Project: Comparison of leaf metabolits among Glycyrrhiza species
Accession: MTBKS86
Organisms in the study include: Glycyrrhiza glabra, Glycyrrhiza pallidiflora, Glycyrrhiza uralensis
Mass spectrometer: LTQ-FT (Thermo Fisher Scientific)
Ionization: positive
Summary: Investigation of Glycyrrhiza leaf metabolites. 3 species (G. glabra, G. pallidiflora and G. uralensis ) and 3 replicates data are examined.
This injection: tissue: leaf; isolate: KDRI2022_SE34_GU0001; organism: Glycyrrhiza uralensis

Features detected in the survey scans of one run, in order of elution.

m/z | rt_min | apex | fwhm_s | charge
235.181 | 14.53 | 5.5e4 | 6 | -
308.001 | 14.53 | 3.3e4 | 12 | -
379.038 | 14.60 | 1.5e4 | 6 | -
379.039 | 14.72 | 1.6e4 | 7 | -
380.032 | 14.77 | 3.8e4 | 13 | 1
235.181 | 14.79 | 5.6e4 | 10 | 1
235.181 | 14.89 | 6.1e4 | 6 | -
379.039 | 14.94 | 1.7e4 | 16 | -
611.140 | 14.97 | 6.4e4 | 25 | 1
633.122 | 14.97 | 2.5e4 | 18 | 1
883.210 | 14.97 | 2.0e4 | 15 | -
309.999 | 15.09 | 2.7e4 | 7 | -
380.032 | 15.14 | 3.8e4 | 18 | -
379.039 | 15.14 | 1.8e4 | 18 | -
309.999 | 15.31 | 2.1e4 | 8 | -
287.110 | 15.37 | 5.0e4 | 13 | 1
287.104 | 15.37 | 1.5e4 | 13 | -
309.998 | 15.40 | 3.4e4 | 13 | -
282.155 | 15.40 | 3.3e4 | 11 | -
377.042 | 15.40 | 2.4e4 | 10 | -
379.039 | 15.40 | 2.0e4 | 10 | -
469.354 | 15.40 | 1.8e4 | 97 | -
380.032 | 15.43 | 3.7e4 | 13 | 1
633.122 | 15.45 | 3.5e4 | 12 | 1
611.115 | 15.45 | 1.7e4 | 12 | 1
289.126 | 15.54 | 1.9e4 | 12 | 1
235.181 | 15.59 | 6.0e4 | 7 | -
377.042 | 15.59 | 2.6e4 | 39 | -
397.111 | 15.68 | 1.6e4 | 12 | -
377.042 | 15.82 | 2.2e4 | 9 | -
235.181 | 15.88 | 5.5e4 | 7 | -
379.039 | 15.91 | 2.0e4 | 28 | -
347.131 | 15.94 | 4.1e4 | 14 | 1
342.176 | 15.94 | 2.8e4 | 12 | -
377.042 | 16.10 | 2.2e4 | 28 | 1
271.188 | 16.15 | 1.6e4 | 40 | -
373.077 | 16.18 | 2.1e4 | 9 | -
235.181 | 16.21 | 6.4e4 | 7 | 1
309.998 | 16.27 | 2.8e4 | 9 | -
538.156 | 16.41 | 4.2e4 | 12 | 1
373.077 | 16.44 | 2.5e4 | 19 | 1
395.048 | 16.44 | 1.7e4 | 28 | 1
395.059 | 16.47 | 8.1e4 | 28 | 1
390.103 | 16.47 | 4.2e4 | 28 | 1
379.039 | 16.47 | 1.8e4 | 35 | -
767.129 | 16.47 | 1.6e4 | 10 | 1
235.181 | 16.50 | 5.9e4 | 7 | -
377.043 | 16.50 | 1.9e4 | 9 | -
342.117 | 16.59 | 2.3e4 | 9 | 1
342.116 | 16.64 | 2.4e4 | 14 | 1
235.181 | 16.70 | 7.4e4 | 178 | -
271.188 | 16.70 | 1.7e4 | 82 | -
867.215 | 16.85 | 2.7e4 | 12 | 1
411.213 | 16.85 | 1.5e4 | 9 | -
309.999 | 16.88 | 2.5e4 | 10 | 1
380.032 | 16.93 | 3.8e4 | 14 | -
309.998 | 16.99 | 3.2e4 | 16 | -
235.181 | 17.08 | 6.5e4 | 7 | 1
235.177 | 17.11 | 3.5e4 | 52 | -
379.038 | 17.11 | 2.1e4 | 16 | 1
309.998 | 17.14 | 2.6e4 | 5 | -
301.126 | 17.37 | 1.8e4 | 12 | 1
469.354 | 17.37 | 1.7e4 | 44 | 1
308.001 | 17.43 | 3.5e4 | 7 | -
379.039 | 17.46 | 1.8e4 | 9 | -
396.062 | 17.57 | 1.7e4 | 22 | -
235.181 | 17.59 | 8.3e4 | 20 | -
395.055 | 17.62 | 1.9e4 | 51 | -
390.103 | 17.64 | 7.0e4 | 52 | -
767.129 | 17.64 | 6.0e4 | 14 | -
373.077 | 17.64 | 5.7e4 | 49 | 1
762.173 | 17.64 | 2.5e4 | 12 | 1
395.048 | 17.64 | 2.3e4 | 51 | 1
675.175 | 17.64 | 2.2e4 | 9 | -
298.150 | 17.64 | 2.0e4 | 11 | -
379.039 | 17.64 | 2.0e4 | 9 | -
915.199 | 17.64 | 1.8e4 | 11 | 1
303.105 | 17.64 | 1.7e4 | 12 | 1
417.041 | 17.64 | 1.7e4 | 52 | -
392.050 | 17.64 | 1.7e4 | 14 | 2
309.998 | 17.75 | 3.9e4 | 45 | 1
235.181 | 17.77 | 8.3e4 | 26 | 1
380.032 | 17.77 | 4.5e4 | 27 | 1
379.039 | 17.77 | 2.3e4 | 11 | -
469.354 | 17.77 | 1.6e4 | 68 | -
449.126 | 17.77 | 1.6e4 | 10 | -
380.032 | 17.88 | 4.4e4 | 10 | -
768.132 | 17.88 | 1.8e4 | 32 | -
235.181 | 17.91 | 7.6e4 | 10 | -
692.161 | 17.91 | 1.7e4 | 11 | 1
449.127 | 17.96 | 1.5e4 | 14 | -
380.032 | 18.01 | 4.3e4 | 7 | -
915.199 | 18.01 | 2.5e4 | 12 | 1
775.230 | 18.01 | 2.1e4 | 16 | 1
617.127 | 18.07 | 8.5e4 | 13 | 1
595.121 | 18.07 | 4.3e4 | 15 | 1
989.197 | 18.07 | 2.2e4 | 19 | 1
984.242 | 18.07 | 1.7e4 | 29 | 1
378.590 | 18.07 | 1.5e4 | 10 | 2
595.157 | 18.10 | 2.2e4 | 11 | 1
